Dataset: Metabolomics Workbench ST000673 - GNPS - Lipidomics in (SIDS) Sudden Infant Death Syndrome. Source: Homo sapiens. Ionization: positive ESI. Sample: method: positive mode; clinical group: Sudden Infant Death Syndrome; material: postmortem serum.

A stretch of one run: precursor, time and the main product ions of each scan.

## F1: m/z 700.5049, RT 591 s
strong (>30%): 602.5120 683.6027 700.4980
medium (5-30%): 143.0148 580.5350 640.1568
weak (<5%): 161.0262 369.3570 580.5701 602.4887

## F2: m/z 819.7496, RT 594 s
strong (>30%): 519.4395 520.4432 521.4549 522.4576 523.4703 524.4745 545.4551 546.4594 574.4886 575.5024 576.5049 602.5208 604.5350 802.6958
medium (5-30%): 518.4278 548.4727 573.4850 578.5194 601.5162 603.5320 630.5516 784.6844

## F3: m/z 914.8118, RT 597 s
strong (>30%): 603.5314
medium (5-30%): 88.1138 601.5147 615.4932 897.7488

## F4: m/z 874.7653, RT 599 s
strong (>30%): 874.7629
medium (5-30%): 575.4922 576.4965 577.5019 578.5103 600.4948 601.4996 787.6002 857.7357
weak (<5%): 184.0714 572.4710 573.4761 574.4839 579.5151 598.4870 599.4920 602.5150 603.5151 604.5254 786.5999 787.6483 839.7245

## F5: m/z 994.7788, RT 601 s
strong (>30%): 116.1441 429.3724
medium (5-30%): 88.1135 430.3819 445.3688 649.5182 889.7232 907.7322
weak (<5%): 649.4946 977.7623

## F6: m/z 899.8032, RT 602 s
strong (>30%): 599.4935 600.4995 601.5073 602.5127 603.5232 604.5253 882.7485
medium (5-30%): 598.4881 864.7397
weak (<5%): 261.2212 262.2245 597.4849 881.7440

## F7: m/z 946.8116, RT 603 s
strong (>30%): 601.5153 647.5012 649.5170 929.7562
medium (5-30%): 311.2364 337.2735 339.2885 599.5015 625.5168
weak (<5%): 293.2263 623.5018 911.7429

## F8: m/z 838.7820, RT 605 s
strong (>30%): 838.7734
medium (5-30%): 88.1138 761.4986
weak (<5%): 59.0625 184.0711 493.4250 495.4330 549.4982 605.5383 655.6133 773.5331 773.5485 778.4921 779.5762 779.6011 779.6263 791.5411 836.0877

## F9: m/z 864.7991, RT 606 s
strong (>30%): 864.7944
medium (5-30%): 88.1136
weak (<5%): 551.5015 847.7332

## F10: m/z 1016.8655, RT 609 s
strong (>30%): 1016.8565
medium (5-30%): 88.1137 999.6815
weak (<5%): 184.0782 901.7197 956.6874 956.7398 999.7763 1013.5779

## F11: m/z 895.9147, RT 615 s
strong (>30%): 88.1136 573.4820 597.4838 598.4963 598.5831 600.5043 808.5786 808.6047 830.6646 860.7097 878.7186
medium (5-30%): 116.1446 574.4926 580.5209 591.8276 594.8387 596.5801 598.6010 599.5049 607.8613 794.6039 878.7581

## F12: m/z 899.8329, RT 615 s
strong (>30%): 598.4893 599.5004 600.5030 601.5160 602.5187 603.5326 604.5344 882.7575
medium (5-30%): 261.2212 339.2893 575.5026 576.5051 578.5200 597.4860 625.5166 626.5206 864.7490
weak (<5%): 262.2250 263.2370 340.2927 577.5177 896.9028

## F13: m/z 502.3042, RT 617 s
strong (>30%): 88.1134
medium (5-30%): 116.1438 361.2650 485.3008 485.3249 485.3540
weak (<5%): 102.1262

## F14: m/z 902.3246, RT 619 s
strong (>30%): 597.8614 602.5187 902.3202
medium (5-30%): 578.5167 579.5241 580.5280 581.5276 598.8635 600.4974 601.5135 603.5242 604.5361 605.5350 613.8904 627.5164 628.5271 884.7682 885.7757
weak (<5%): 577.5189 596.8531 626.5204 629.5297

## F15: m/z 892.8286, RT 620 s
strong (>30%): 892.8284
medium (5-30%): 88.1131 575.3776 827.6592 857.6971
weak (<5%): 59.0645 184.0747 295.0576 323.1062 351.1357 575.3502 575.5059 578.5284 579.5312 593.3953 601.5066 619.5090 827.6300 845.6791 857.6508 875.7244 875.7640

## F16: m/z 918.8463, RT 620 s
strong (>30%): 613.8879 614.8920 918.8403
medium (5-30%): 88.1136 612.8823
weak (<5%): 615.8936

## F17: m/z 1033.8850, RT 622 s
strong (>30%): 874.7925 1033.8873
medium (5-30%): 165.0916 177.1427 575.5128 603.5135 625.4285 681.4759 824.4665 875.7818 879.7083 879.7346 938.5620 984.7731 998.8145 1016.8132
weak (<5%): 75.1002 102.1304 132.1464 575.4839 577.5148 602.5327

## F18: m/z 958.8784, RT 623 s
strong (>30%): 958.8704
medium (5-30%): 102.1286
weak (<5%): 74.0987

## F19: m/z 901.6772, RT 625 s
strong (>30%): 600.5042 601.5150 602.5186 603.5312 604.5338 884.7733
medium (5-30%): 263.2373 578.5213 599.5010 605.5511 606.5498 628.5360 866.7644 898.9139
weak (<5%): 264.2404 265.2527 339.2900 576.5057 627.5322

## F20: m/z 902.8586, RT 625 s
strong (>30%): 600.5052 601.5124 602.5189 603.5232 604.5350 605.5378 885.7771
medium (5-30%): 599.5015 606.5536 607.5545 628.5373 629.5400 867.7691
weak (<5%): 263.2368 265.2513 339.2884 577.5129 578.5186 579.5245 899.9102

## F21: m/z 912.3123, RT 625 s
strong (>30%): 912.3119
medium (5-30%): 607.8505 608.8578 609.8653 610.8701 611.8760 612.8823 894.8642
weak (<5%): 591.5320 606.8471 613.8863 614.6216 895.7760 905.7512

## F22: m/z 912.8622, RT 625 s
strong (>30%): 591.5322 608.8594 609.8642 610.8716 894.8614
medium (5-30%): 264.2687 607.8496 611.8735 612.8851 613.5172 613.8902 614.6171 625.5189 895.7757
weak (<5%): 603.5301 630.6202

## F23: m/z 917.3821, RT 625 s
strong (>30%): 612.8823 613.8901
medium (5-30%): 611.8779 614.8938

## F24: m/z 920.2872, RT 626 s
strong (>30%): 613.8903 614.8932 615.8969
weak (<5%): 612.8785 616.9000

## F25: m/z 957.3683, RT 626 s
strong (>30%): 74.0987 957.3621
medium (5-30%): 59.0646

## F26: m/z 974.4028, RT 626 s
strong (>30%): 974.4119
medium (5-30%): 74.1000 88.1137 89.1154 601.5137 627.5323 653.5399 675.5410 957.8210
weak (<5%): 102.1303 116.1448 117.1457 287.2289 341.3093 603.5192 629.5490 673.5128 673.5540 675.5657 677.5839 859.7341 906.7688

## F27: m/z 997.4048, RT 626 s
strong (>30%): 88.1133 997.3999
medium (5-30%): 89.1167 931.7723
weak (<5%): 88.0805 604.5547

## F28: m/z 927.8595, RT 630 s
strong (>30%): 578.5182 603.5314 604.5354 626.5189 627.5316 628.5345 654.5494 910.7880
medium (5-30%): 315.2695 339.2882 577.5151 602.5193 605.5469 606.5496 625.5153 629.5429 630.5501 632.5646 653.5458 892.7781
weak (<5%): 289.2532 340.2928

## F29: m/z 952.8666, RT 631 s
strong (>30%): 603.5322 653.5474 935.8011
medium (5-30%): 315.2672 339.2890 575.5035 577.5168 601.5168 629.5493 651.5317 655.5619 679.5635 917.7903
weak (<5%): 297.2577 341.2871 606.5480 607.5552 625.5190 627.5316 631.5596

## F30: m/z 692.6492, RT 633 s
strong (>30%): 369.3513 370.3546 371.3582
weak (<5%): 675.5974

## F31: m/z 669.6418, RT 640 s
strong (>30%): 370.3537 371.3570 372.3603
medium (5-30%): 369.3501

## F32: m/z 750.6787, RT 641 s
strong (>30%): 102.0925 750.6807
medium (5-30%): 88.1133 100.1133 102.1285 369.3506
weak (<5%): 60.0457 101.1144 233.2203 319.1942 361.2708 370.3561 371.3526 382.1787 390.2763 470.4367 715.5776 733.7319 733.7569

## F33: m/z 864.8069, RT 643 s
strong (>30%): 864.7963
medium (5-30%): 493.4264 565.5164 577.5103 591.5281
weak (<5%): 465.3980 493.4039 507.4305 551.4917 563.4925 563.5110 566.5433 579.5370 589.5315 590.5360 593.5468 605.5495 607.5519 607.5660 675.6179 675.6484 829.6377

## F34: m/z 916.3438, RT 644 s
strong (>30%): 601.5158 603.5334 617.5463 619.5635 916.3350
medium (5-30%): 591.5351 605.5493 611.8767 612.8827 613.8907 615.5349 629.5507 899.8008
weak (<5%): 589.5154

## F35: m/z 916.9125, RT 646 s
strong (>30%): 617.5483 898.8929
medium (5-30%): 264.2684 601.5172 603.5354 612.8828 614.6186 615.5338 619.5630 858.7410 899.8049
weak (<5%): 605.5497 613.8924 629.5488 634.6445

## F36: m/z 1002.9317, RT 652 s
strong (>30%): 1002.9290
medium (5-30%): 88.1133 116.1429
weak (<5%): 89.1141 102.1311 153.0992 154.0976 154.1221 603.5222 871.7518 943.7681

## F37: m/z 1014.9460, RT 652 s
strong (>30%): 1014.9458
medium (5-30%): 102.1268 579.5356 871.7722 871.7997 980.0046
weak (<5%): 166.1314 370.3424 871.7572

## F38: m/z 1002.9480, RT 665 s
strong (>30%): 1002.9363
medium (5-30%): 88.1142 901.8146 943.7907
weak (<5%): 100.1145 116.1419 687.6168 925.8137 943.8475 953.9386 961.7883 967.9603 967.9985 968.0170 984.9728 985.9545 986.0631

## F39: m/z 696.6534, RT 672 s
strong (>30%): 369.3502 696.6624
medium (5-30%): 581.5403

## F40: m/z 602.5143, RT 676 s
strong (>30%): 88.1132 602.5126
weak (<5%): 416.2576 417.2442 417.2635

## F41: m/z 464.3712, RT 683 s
strong (>30%): 74.0981 464.3710
medium (5-30%): 88.1131 343.0116 447.1174
weak (<5%): 171.1378 341.0143 429.0862 429.3666 431.0958 447.3551

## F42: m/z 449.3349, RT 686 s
strong (>30%): 59.0641
medium (5-30%): 88.1140 345.0411 367.1379 368.3401 389.0616 414.2838 432.2456
weak (<5%): 84.0844 89.1147 102.1320 284.9802 286.2528 362.2490 365.1035 366.1838 367.1952 414.2131 414.3225 432.3141

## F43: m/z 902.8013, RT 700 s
strong (>30%): 603.5317 902.8085
medium (5-30%): 601.5107 605.5450
weak (<5%): 602.5211 604.5400 815.6959 885.7861

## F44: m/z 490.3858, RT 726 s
strong (>30%): 100.1132 490.3881
medium (5-30%): 83.0878 88.1131 391.2778
weak (<5%): 102.1292 149.0206 395.2305 407.1987 430.2950 455.2928 455.3272 472.3643 473.2487 473.3282 473.4009

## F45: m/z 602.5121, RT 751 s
strong (>30%): 88.1132
medium (5-30%): 416.2562 417.2584 537.2585 585.4416
weak (<5%): 133.0849 415.2515 525.2104

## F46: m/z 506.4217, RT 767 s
strong (>30%): 116.1438 506.4195
medium (5-30%): 88.1131

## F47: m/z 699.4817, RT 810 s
strong (>30%): 699.4886
medium (5-30%): 579.5328 601.5148 639.1581
weak (<5%): 120.9653 309.1313 447.2515 522.1358 595.1657 657.1720 682.4683

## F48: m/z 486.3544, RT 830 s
strong (>30%): 88.1134 486.3535
weak (<5%): 102.1274 116.1443 451.3361

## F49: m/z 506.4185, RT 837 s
strong (>30%): 116.1438 506.4181
medium (5-30%): 88.1132

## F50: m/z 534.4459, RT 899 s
strong (>30%): 517.4158 534.4442
medium (5-30%): 87.0670 88.1136 102.1283 143.0145 145.0131 330.2187 331.2112 397.0416 439.1274 517.2313
weak (<5%): 115.0220 117.0194 143.1159 144.0193 329.2156 349.2219 409.0650 517.2956 517.3418 517.3799

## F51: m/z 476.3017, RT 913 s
strong (>30%): 459.2802 476.3054
medium (5-30%): 88.1132 441.3204
weak (<5%): 89.0608 133.0863 177.1125 221.0822 310.1469 327.2024 369.1213 393.1807 393.2070 393.2275

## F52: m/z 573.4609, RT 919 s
strong (>30%): 573.4633
medium (5-30%): 59.0634
weak (<5%): 88.1116 182.1904 253.9921 261.1063 267.0042 372.2284 384.3271 413.2720 440.3796 453.1955 455.2227 486.2978 490.2736 511.8391 513.1801 513.4423 513.8485 515.2444 522.2990 538.2979

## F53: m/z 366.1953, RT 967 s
strong (>30%): 88.1134 279.0919 366.1980
medium (5-30%): 201.0457
weak (<5%): 223.1066 331.2528

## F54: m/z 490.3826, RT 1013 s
strong (>30%): 100.1130 490.3870
medium (5-30%): 88.1132
weak (<5%): 83.0878 149.0265 391.2824 455.3349 473.2896 473.3311

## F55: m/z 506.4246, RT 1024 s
strong (>30%): 116.1436 506.4198
medium (5-30%): 88.1134

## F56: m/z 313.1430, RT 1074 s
strong (>30%): 91.0551 149.0229 205.0843 313.1432
medium (5-30%): 239.0690
weak (<5%): 164.9243 212.1418 296.1659

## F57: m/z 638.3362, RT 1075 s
strong (>30%): 621.3093
medium (5-30%): 453.1193 509.1815 565.2428 638.3358
weak (<5%): 335.1821

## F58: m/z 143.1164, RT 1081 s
strong (>30%): 59.0634 101.1084 143.1178
medium (5-30%): 60.0478 84.0825 102.0924
weak (<5%): 101.0368 101.0687 125.1057

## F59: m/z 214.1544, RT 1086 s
strong (>30%): 127.0868 155.0808 197.1280 214.1528
medium (5-30%): 85.0388 113.0343 130.0534 131.0816 172.1072 196.1266 197.0892
weak (<5%): 60.0803 84.0798 85.0475 95.0878 98.9756 130.0985 141.0017 172.1467 172.9841

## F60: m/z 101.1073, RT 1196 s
strong (>30%): 59.0636 101.1088
medium (5-30%): 56.0610 60.0463 84.0909
weak (<5%): 55.0583
